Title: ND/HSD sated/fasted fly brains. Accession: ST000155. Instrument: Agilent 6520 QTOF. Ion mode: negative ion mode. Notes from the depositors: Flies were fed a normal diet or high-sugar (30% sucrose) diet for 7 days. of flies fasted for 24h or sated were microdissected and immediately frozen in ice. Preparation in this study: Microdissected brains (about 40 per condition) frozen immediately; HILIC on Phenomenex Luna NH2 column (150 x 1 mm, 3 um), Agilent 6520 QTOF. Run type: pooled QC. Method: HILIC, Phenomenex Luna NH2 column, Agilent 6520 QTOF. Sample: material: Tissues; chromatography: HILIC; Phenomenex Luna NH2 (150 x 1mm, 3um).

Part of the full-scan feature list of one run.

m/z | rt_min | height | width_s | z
330.917 | 0.12 | 7.7e2 | 21 | -
270.878 | 0.20 | 1.2e3 | 9 | -
249.023 | 0.22 | 1.4e3 | 10 | -
271.084 | 0.24 | 7.8e2 | 9 | -
156.946 | 0.29 | 1.2e3 | 35 | -
156.949 | 0.30 | 9.9e2 | 11 | -
249.027 | 0.34 | 1.4e3 | 21 | -
356.990 | 0.35 | 9.8e2 | 10 | -
283.266 | 0.42 | 1.5e3 | 10 | -
397.864 | 0.52 | 8.4e2 | 25 | -
135.970 | 0.52 | 7.8e2 | 11 | -
270.882 | 0.54 | 1.2e3 | 22 | -
261.056 | 0.55 | 1.1e3 | 8 | -
968.994 | 0.55 | 7.8e2 | 16 | -
209.070 | 0.57 | 8.4e2 | 20 | -
141.016 | 0.59 | 7.6e2 | 24 | -
706.991 | 0.60 | 7.2e2 | 24 | -
171.135 | 0.62 | 1.1e3 | 9 | -
440.874 | 0.62 | 7.0e2 | 24 | -
233.045 | 0.65 | 1.3e3 | 30 | -
261.059 | 0.65 | 1.1e3 | 63 | -
177.040 | 0.74 | 1.5e3 | 14 | -
417.073 | 0.74 | 1.1e3 | 39 | -
256.234 | 0.74 | 7.0e2 | 44 | -
261.055 | 0.77 | 1.0e3 | 9 | -
285.047 | 0.80 | 1.6e3 | 71 | -
397.864 | 0.82 | 8.6e2 | 37 | -
194.936 | 0.84 | 1.4e3 | 37 | -
249.027 | 0.84 | 1.2e3 | 17 | -
380.902 | 0.85 | 8.2e2 | 24 | -
476.841 | 0.85 | 7.0e2 | 18 | -
288.910 | 0.90 | 1.3e3 | 36 | -
120.036 | 0.90 | 8.0e2 | 24 | -
212.917 | 0.90 | 7.6e2 | 14 | -
233.042 | 0.95 | 1.2e3 | 13 | -
253.020 | 0.97 | 1.3e3 | 57 | -
352.856 | 0.97 | 7.2e2 | 35 | -
156.947 | 1.02 | 1.3e3 | 50 | -
233.923 | 1.02 | 1.0e3 | 35 | -
983.998 | 1.04 | 1.5e3 | 47 | -
212.074 | 1.05 | 7.3e2 | 17 | -
115.074 | 1.10 | 7.4e2 | 9 | -
395.869 | 1.12 | 7.8e2 | 11 | -
247.048 | 1.14 | 2.0e3 | 12 | 1
249.026 | 1.14 | 1.7e3 | 46 | -
234.925 | 1.14 | 7.1e2 | 11 | -
234.922 | 1.15 | 9.6e2 | 39 | -
270.880 | 1.17 | 1.3e3 | 64 | -
257.924 | 1.17 | 8.4e2 | 43 | -
358.878 | 1.17 | 7.9e2 | 49 | -
335.901 | 1.19 | 1.5e3 | 73 | -
310.903 | 1.19 | 1.0e3 | 10 | -
194.938 | 1.20 | 1.7e3 | 12 | -
1042.042 | 1.20 | 7.8e2 | 36 | -
271.084 | 1.20 | 7.5e2 | 70 | -
474.840 | 1.22 | 1.6e3 | 47 | 1
807.995 | 1.24 | 7.4e2 | 27 | -
417.075 | 1.30 | 1.0e3 | 31 | -
288.910 | 1.37 | 1.1e3 | 21 | -
120.038 | 1.45 | 8.2e2 | 37 | -
209.068 | 1.47 | 9.6e2 | 66 | -
194.903 | 1.47 | 9.0e2 | 7 | -
352.856 | 1.47 | 7.4e2 | 35 | -
233.042 | 1.50 | 1.3e3 | 9 | -
261.057 | 1.50 | 1.1e3 | 41 | -
275.108 | 1.52 | 7.7e2 | 20 | -
134.972 | 1.52 | 7.7e2 | 14 | -
283.265 | 1.54 | 1.8e3 | 48 | -
486.451 | 1.55 | 9.0e2 | 13 | -
653.591 | 1.57 | 1.4e3 | 9 | -
637.586 | 1.57 | 1.2e3 | 9 | -
638.589 | 1.57 | 8.0e2 | 9 | -
609.557 | 1.59 | 1.6e3 | 10 | -
215.049 | 1.59 | 1.0e3 | 12 | -
490.414 | 1.59 | 8.1e2 | 16 | -
235.183 | 1.60 | 9.9e2 | 8 | -
406.315 | 1.60 | 7.3e2 | 11 | -
121.029 | 1.60 | 7.0e2 | 24 | -
698.409 | 1.62 | 2.5e3 | 6 | -
983.996 | 1.62 | 1.2e3 | 18 | -
714.414 | 1.62 | 9.1e2 | 7 | -
622.545 | 1.62 | 9.0e2 | 11 | -
212.073 | 1.62 | 7.3e2 | 16 | -
459.325 | 1.62 | 7.2e2 | 6 | -
597.519 | 1.64 | 2.2e3 | 9 | -
431.140 | 1.64 | 1.7e3 | 10 | -
653.300 | 1.64 | 1.5e3 | 12 | 1
524.276 | 1.64 | 1.5e3 | 9 | 1
239.059 | 1.64 | 1.0e3 | 21 | -
682.296 | 1.64 | 9.4e2 | 7 | -
568.505 | 1.64 | 8.5e2 | 7 | -
256.237 | 1.64 | 7.9e2 | 34 | -
581.524 | 1.64 | 7.5e2 | 9 | -
235.179 | 1.64 | 7.0e2 | 27 | -
596.335 | 1.65 | 1.8e3 | 7 | 1
610.555 | 1.65 | 9.6e2 | 10 | -
165.041 | 1.65 | 7.6e2 | 9 | -
534.488 | 1.67 | 1.2e3 | 6 | -
585.342 | 1.67 | 1.0e3 | 9 | 1
313.078 | 1.67 | 1.0e3 | 9 | -
562.518 | 1.67 | 9.8e2 | 7 | -
593.576 | 1.67 | 8.7e2 | 6 | -
507.485 | 1.67 | 8.1e2 | 7 | -
580.527 | 1.67 | 7.7e2 | 7 | -
508.475 | 1.69 | 2.1e3 | 7 | -
210.914 | 1.69 | 9.9e2 | 9 | -
1042.040 | 1.69 | 8.7e2 | 33 | -
360.190 | 1.69 | 8.5e2 | 12 | -
242.176 | 1.70 | 2.0e3 | 11 | -
396.348 | 1.70 | 1.9e3 | 9 | -
350.305 | 1.70 | 1.3e3 | 6 | -
549.533 | 1.70 | 1.1e3 | 6 | -
545.457 | 1.70 | 1.1e3 | 8 | -
671.146 | 1.70 | 9.9e2 | 10 | -
613.543 | 1.70 | 8.4e2 | 9 | -
586.512 | 1.70 | 8.0e2 | 6 | -
302.284 | 1.70 | 7.8e2 | 5 | -
352.317 | 1.70 | 7.6e2 | 16 | -
391.256 | 1.72 | 2.2e3 | 9 | -
316.241 | 1.72 | 1.3e3 | 9 | -
543.462 | 1.72 | 1.2e3 | 39 | -
285.045 | 1.72 | 1.2e3 | 24 | -
428.348 | 1.72 | 1.2e3 | 9 | -
546.453 | 1.72 | 1.2e3 | 8 | -
585.511 | 1.72 | 1.0e3 | 9 | -
412.341 | 1.72 | 9.3e2 | 7 | -
310.308 | 1.72 | 8.8e2 | 6 | -
535.363 | 1.72 | 8.3e2 | 4 | -
219.174 | 1.72 | 7.6e2 | 7 | -
544.452 | 1.74 | 1.8e3 | 9 | -
411.276 | 1.74 | 1.7e3 | 11 | -
365.238 | 1.74 | 9.5e2 | 6 | -
253.033 | 1.74 | 9.3e2 | 6 | -
293.231 | 1.74 | 8.9e2 | 10 | -
223.027 | 1.74 | 8.2e2 | 8 | -
321.217 | 1.74 | 8.1e2 | 7 | -
297.260 | 1.75 | 2.3e3 | 16 | -
348.230 | 1.75 | 1.9e3 | 8 | -
379.220 | 1.75 | 1.7e3 | 5 | -
295.247 | 1.75 | 1.7e3 | 11 | -
832.603 | 1.75 | 1.6e3 | 14 | 1
428.342 | 1.75 | 1.5e3 | 29 | -
375.208 | 1.75 | 1.4e3 | 4 | -
324.233 | 1.75 | 1.4e3 | 12 | -
768.546 | 1.75 | 1.3e3 | 18 | 1
290.212 | 1.75 | 1.2e3 | 12 | -
831.608 | 1.75 | 1.2e3 | 11 | -
770.565 | 1.75 | 1.0e3 | 22 | -
401.270 | 1.75 | 1.0e3 | 6 | -
223.030 | 1.75 | 9.3e2 | 12 | -
337.211 | 1.75 | 9.2e2 | 26 | -
669.162 | 1.75 | 8.5e2 | 15 | -
645.116 | 1.75 | 7.9e2 | 5 | -
265.105 | 1.75 | 7.5e2 | 6 | -
804.575 | 1.77 | 2.2e3 | 10 | 1
828.571 | 1.77 | 1.9e3 | 12 | 1
704.460 | 1.77 | 1.8e3 | 8 | 1
802.566 | 1.77 | 1.4e3 | 20 | 1
657.462 | 1.77 | 1.2e3 | 4 | -
765.542 | 1.77 | 1.1e3 | 7 | -
675.477 | 1.77 | 9.3e2 | 5 | -
691.459 | 1.77 | 9.0e2 | 10 | -
352.246 | 1.77 | 8.5e2 | 10 | -
661.480 | 1.77 | 7.7e2 | 4 | -
370.261 | 1.79 | 2.3e3 | 41 | -
762.530 | 1.79 | 1.2e3 | 10 | -
693.456 | 1.79 | 9.5e2 | 9 | -
720.461 | 1.79 | 9.4e2 | 6 | -
552.330 | 1.80 | 1.2e3 | 8 | -
813.546 | 1.80 | 9.3e2 | 34 | -
209.066 | 1.80 | 8.5e2 | 25 | -
689.457 | 1.80 | 7.4e2 | 6 | -
722.474 | 1.80 | 7.0e2 | 6 | -
578.343 | 1.82 | 2.2e3 | 5 | 1
764.532 | 1.82 | 2.0e3 | 20 | 1
247.046 | 1.82 | 2.0e3 | 17 | -
374.290 | 1.82 | 1.9e3 | 45 | -
806.576 | 1.82 | 1.0e3 | 22 | -
854.556 | 1.82 | 1.0e3 | 35 | -
556.327 | 1.82 | 1.0e3 | 5 | -
826.542 | 1.82 | 9.9e2 | 12 | -
346.221 | 1.82 | 8.5e2 | 9 | -
805.570 | 1.82 | 7.4e2 | 26 | -
431.149 | 1.84 | 1.7e3 | 7 | -
249.030 | 1.84 | 1.5e3 | 18 | -
852.540 | 1.84 | 1.4e3 | 31 | 1
402.311 | 1.84 | 1.0e3 | 6 | -
271.085 | 1.84 | 9.9e2 | 19 | -
878.556 | 1.84 | 9.4e2 | 32 | 1
672.470 | 1.84 | 8.9e2 | 35 | -
275.107 | 1.84 | 8.6e2 | 23 | -
545.449 | 1.84 | 8.4e2 | 10 | -
702.541 | 1.85 | 2.3e3 | 13 | 1
661.522 | 1.85 | 2.2e3 | 14 | -
679.318 | 1.85 | 1.6e3 | 10 | 1
724.504 | 1.85 | 1.0e3 | 28 | -
721.475 | 1.85 | 1.0e3 | 34 | -
121.030 | 1.85 | 8.7e2 | 23 | -
397.350 | 1.85 | 8.4e2 | 10 | -
722.486 | 1.85 | 8.3e2 | 19 | -
700.517 | 1.87 | 1.6e3 | 6 | -
366.334 | 1.87 | 1.6e3 | 5 | -
253.033 | 1.87 | 1.6e3 | 31 | -
686.487 | 1.87 | 1.4e3 | 8 | -
631.490 | 1.87 | 1.4e3 | 10 | 1
177.041 | 1.87 | 1.4e3 | 44 | -
249.026 | 1.87 | 1.2e3 | 6 | -
720.489 | 1.87 | 1.1e3 | 9 | -
685.528 | 1.87 | 1.1e3 | 18 | -
208.934 | 1.87 | 9.9e2 | 9 | -
327.018 | 1.87 | 7.5e2 | 14 | -
597.509 | 1.89 | 1.7e3 | 11 | -
681.298 | 1.89 | 1.6e3 | 16 | 1
233.046 | 1.89 | 1.5e3 | 26 | -
325.019 | 1.89 | 9.5e2 | 10 | -
269.035 | 1.89 | 7.2e2 | 5 | -
568.506 | 1.89 | 7.2e2 | 20 | -
232.923 | 1.90 | 2.4e3 | 19 | -
176.982 | 1.92 | 1.6e3 | 15 | -
156.947 | 1.92 | 1.3e3 | 18 | -
286.911 | 1.92 | 8.9e2 | 10 | -
459.325 | 1.92 | 7.5e2 | 25 | -
134.972 | 1.92 | 7.2e2 | 28 | -
141.016 | 1.95 | 1.9e3 | 20 | -
239.062 | 1.95 | 9.5e2 | 17 | -
698.407 | 1.97 | 1.6e3 | 9 | -
132.936 | 1.97 | 1.3e3 | 52 | -
614.533 | 1.97 | 7.9e2 | 22 | -
796.560 | 1.97 | 7.2e2 | 27 | -
210.919 | 1.99 | 1.3e3 | 26 | -
654.582 | 1.99 | 1.2e3 | 27 | -
405.171 | 1.99 | 1.2e3 | 16 | -
439.320 | 1.99 | 9.2e2 | 21 | -
762.531 | 1.99 | 8.4e2 | 20 | -
178.089 | 1.99 | 8.4e2 | 8 | -
653.300 | 1.99 | 7.9e2 | 21 | -
631.551 | 1.99 | 7.2e2 | 5 | -
597.517 | 2.00 | 1.5e3 | 18 | -
613.542 | 2.00 | 1.4e3 | 28 | -
373.280 | 2.00 | 1.4e3 | 22 | -
474.225 | 2.02 | 2.0e3 | 9 | 1
194.938 | 2.02 | 1.7e3 | 40 | -
570.469 | 2.02 | 1.6e3 | 33 | -
193.055 | 2.02 | 1.3e3 | 12 | -
98.953 | 2.02 | 1.0e3 | 12 | -
585.337 | 2.02 | 9.4e2 | 11 | -
59.085 | 2.02 | 7.4e2 | 41 | -
849.608 | 2.04 | 1.3e3 | 35 | -
447.133 | 2.04 | 1.2e3 | 25 | -
223.027 | 2.04 | 1.0e3 | 7 | -
210.147 | 2.04 | 8.0e2 | 18 | -
549.536 | 2.04 | 8.0e2 | 14 | -
399.253 | 2.04 | 7.0e2 | 26 | -
363.224 | 2.04 | 7.0e2 | 15 | -
598.512 | 2.05 | 2.4e3 | 23 | -
795.562 | 2.05 | 1.4e3 | 23 | -
199.168 | 2.05 | 1.4e3 | 21 | -
431.148 | 2.05 | 1.3e3 | 18 | -
524.275 | 2.05 | 1.2e3 | 27 | -
609.554 | 2.05 | 1.0e3 | 19 | -
313.091 | 2.05 | 8.9e2 | 20 | -
549.532 | 2.05 | 8.7e2 | 24 | -
60.018 | 2.05 | 8.5e2 | 42 | -
176.930 | 2.05 | 7.4e2 | 13 | -
700.505 | 2.07 | 1.5e3 | 20 | -
562.518 | 2.07 | 1.4e3 | 23 | -
545.458 | 2.07 | 9.9e2 | 31 | -
587.508 | 2.07 | 7.5e2 | 13 | -
586.510 | 2.07 | 7.1e2 | 29 | -
265.108 | 2.09 | 1.7e3 | 39 | -
411.272 | 2.09 | 1.6e3 | 20 | -
247.041 | 2.09 | 1.4e3 | 10 | -
508.476 | 2.09 | 1.4e3 | 22 | -
355.168 | 2.09 | 1.3e3 | 35 | -
328.251 | 2.09 | 1.1e3 | 31 | -
577.563 | 2.09 | 9.9e2 | 20 | -
165.039 | 2.09 | 9.3e2 | 33 | -
156.949 | 2.09 | 9.2e2 | 22 | -
361.195 | 2.09 | 9.1e2 | 21 | -
352.321 | 2.09 | 8.8e2 | 10 | -
782.567 | 2.09 | 8.7e2 | 17 | -
227.201 | 2.10 | 2.3e3 | 25 | -
764.538 | 2.10 | 1.3e3 | 19 | -
302.282 | 2.10 | 1.2e3 | 31 | -
507.488 | 2.10 | 1.0e3 | 20 | -
833.591 | 2.10 | 1.0e3 | 18 | -
585.342 | 2.10 | 9.2e2 | 18 | -
409.209 | 2.10 | 8.4e2 | 20 | -
580.531 | 2.10 | 8.0e2 | 22 | -
201.123 | 2.10 | 7.0e2 | 13 | -
416.297 | 2.10 | 6.9e2 | 20 | -
626.556 | 2.12 | 2.4e3 | 28 | -
293.230 | 2.12 | 2.2e3 | 25 | -
277.224 | 2.12 | 2.2e3 | 22 | -
544.453 | 2.12 | 2.0e3 | 21 | -
711.305 | 2.12 | 2.0e3 | 24 | 1
338.270 | 2.12 | 1.6e3 | 43 | -
324.231 | 2.12 | 1.3e3 | 30 | -
391.249 | 2.12 | 1.2e3 | 7 | -
285.104 | 2.12 | 1.2e3 | 8 | -
368.318 | 2.12 | 1.1e3 | 27 | -
806.564 | 2.12 | 1.0e3 | 17 | -
757.565 | 2.12 | 9.7e2 | 14 | -
653.584 | 2.12 | 8.1e2 | 6 | -
360.197 | 2.12 | 8.0e2 | 26 | -
85.029 | 2.12 | 7.9e2 | 5 | -
655.571 | 2.12 | 7.4e2 | 30 | -
699.491 | 2.14 | 2.3e3 | 25 | -
396.348 | 2.14 | 1.7e3 | 9 | -
758.568 | 2.14 | 1.4e3 | 36 | 1
338.333 | 2.14 | 1.2e3 | 19 | -
725.511 | 2.14 | 1.2e3 | 36 | -
723.492 | 2.14 | 1.2e3 | 35 | -
284.274 | 2.14 | 1.1e3 | 24 | -
546.458 | 2.14 | 1.1e3 | 33 | -
702.526 | 2.14 | 8.8e2 | 10 | -
333.232 | 2.14 | 8.5e2 | 27 | -
364.357 | 2.14 | 8.0e2 | 35 | -
770.573 | 2.14 | 7.2e2 | 10 | -
338.329 | 2.15 | 1.8e3 | 20 | -
671.463 | 2.15 | 1.6e3 | 35 | -
812.544 | 2.15 | 1.6e3 | 24 | -
585.511 | 2.15 | 1.3e3 | 30 | -
834.588 | 2.15 | 1.1e3 | 20 | 1
380.220 | 2.15 | 1.1e3 | 8 | -
618.515 | 2.15 | 9.0e2 | 33 | -
780.544 | 2.15 | 8.8e2 | 10 | -
590.489 | 2.15 | 8.6e2 | 30 | -
405.174 | 2.17 | 1.6e3 | 40 | -
402.312 | 2.17 | 1.4e3 | 35 | -
673.477 | 2.17 | 1.4e3 | 35 | -
593.578 | 2.17 | 1.2e3 | 22 | -
362.210 | 2.17 | 9.8e2 | 6 | -
363.229 | 2.17 | 9.7e2 | 22 | -
315.270 | 2.17 | 9.3e2 | 15 | -
534.488 | 2.17 | 9.0e2 | 22 | -
404.291 | 2.17 | 8.6e2 | 11 | -
333.235 | 2.17 | 7.7e2 | 10 | -
856.571 | 2.17 | 7.2e2 | 18 | -
568.498 | 2.17 | 7.0e2 | 6 | -
290.212 | 2.19 | 2.1e3 | 33 | -
308.223 | 2.19 | 1.8e3 | 30 | -
176.062 | 2.19 | 1.7e3 | 7 | -
170.118 | 2.19 | 1.5e3 | 39 | -
378.218 | 2.19 | 1.3e3 | 28 | -
352.245 | 2.19 | 9.7e2 | 34 | -
223.029 | 2.19 | 9.6e2 | 24 | -
94.981 | 2.19 | 9.3e2 | 35 | -
858.586 | 2.19 | 7.8e2 | 21 | -
145.048 | 2.19 | 7.5e2 | 27 | -
701.519 | 2.19 | 7.1e2 | 19 | -
215.141 | 2.19 | 7.0e2 | 13 | -
756.561 | 2.20 | 1.5e3 | 15 | -
379.218 | 2.20 | 1.5e3 | 18 | -
616.512 | 2.20 | 9.2e2 | 30 | -
386.258 | 2.20 | 7.6e2 | 42 | -
115.040 | 2.20 | 7.6e2 | 23 | -
311.235 | 2.20 | 7.0e2 | 10 | -
388.277 | 2.22 | 1.2e3 | 6 | -
395.220 | 2.22 | 1.2e3 | 25 | -
433.219 | 2.22 | 9.2e2 | 8 | -
326.233 | 2.22 | 8.5e2 | 17 | -
590.499 | 2.22 | 7.6e2 | 9 | -
349.231 | 2.22 | 7.2e2 | 8 | -
860.602 | 2.22 | 7.0e2 | 20 | -
404.297 | 2.24 | 1.1e3 | 21 | -
449.176 | 2.24 | 1.0e3 | 39 | -
316.247 | 2.24 | 8.8e2 | 14 | -
786.541 | 2.24 | 8.4e2 | 10 | -
267.106 | 2.24 | 7.1e2 | 16 | -
219.175 | 2.25 | 1.3e3 | 32 | -
380.216 | 2.25 | 9.2e2 | 16 | -
423.147 | 2.27 | 1.9e3 | 38 | -
277.228 | 2.27 | 1.4e3 | 21 | -
411.265 | 2.27 | 1.0e3 | 9 | -
366.232 | 2.29 | 1.0e3 | 13 | -
310.305 | 2.29 | 9.4e2 | 11 | -
413.204 | 2.29 | 7.2e2 | 17 | -
326.236 | 2.29 | 6.9e2 | 23 | -
424.330 | 2.30 | 2.2e3 | 35 | -
123.011 | 2.30 | 1.8e3 | 28 | -
285.108 | 2.30 | 8.1e2 | 10 | -
171.138 | 2.34 | 1.2e3 | 10 | -
334.236 | 2.39 | 1.2e3 | 19 | -
178.087 | 2.40 | 2.1e3 | 32 | -
346.216 | 2.40 | 1.6e3 | 34 | -
375.209 | 2.40 | 1.3e3 | 23 | -
391.210 | 2.42 | 2.0e3 | 12 | -
350.241 | 2.42 | 2.0e3 | 36 | -
298.262 | 2.42 | 1.5e3 | 11 | -
794.007 | 2.42 | 8.1e2 | 22 | -
330.222 | 2.44 | 2.3e3 | 33 | 1
366.337 | 2.44 | 1.9e3 | 13 | -
422.151 | 2.44 | 1.6e3 | 31 | -
447.134 | 2.44 | 1.4e3 | 9 | -
115.076 | 2.44 | 1.3e3 | 18 | -
168.962 | 2.44 | 1.3e3 | 16 | -
308.221 | 2.44 | 1.1e3 | 17 | -
212.073 | 2.44 | 1.1e3 | 10 | -
350.299 | 2.44 | 9.7e2 | 11 | -
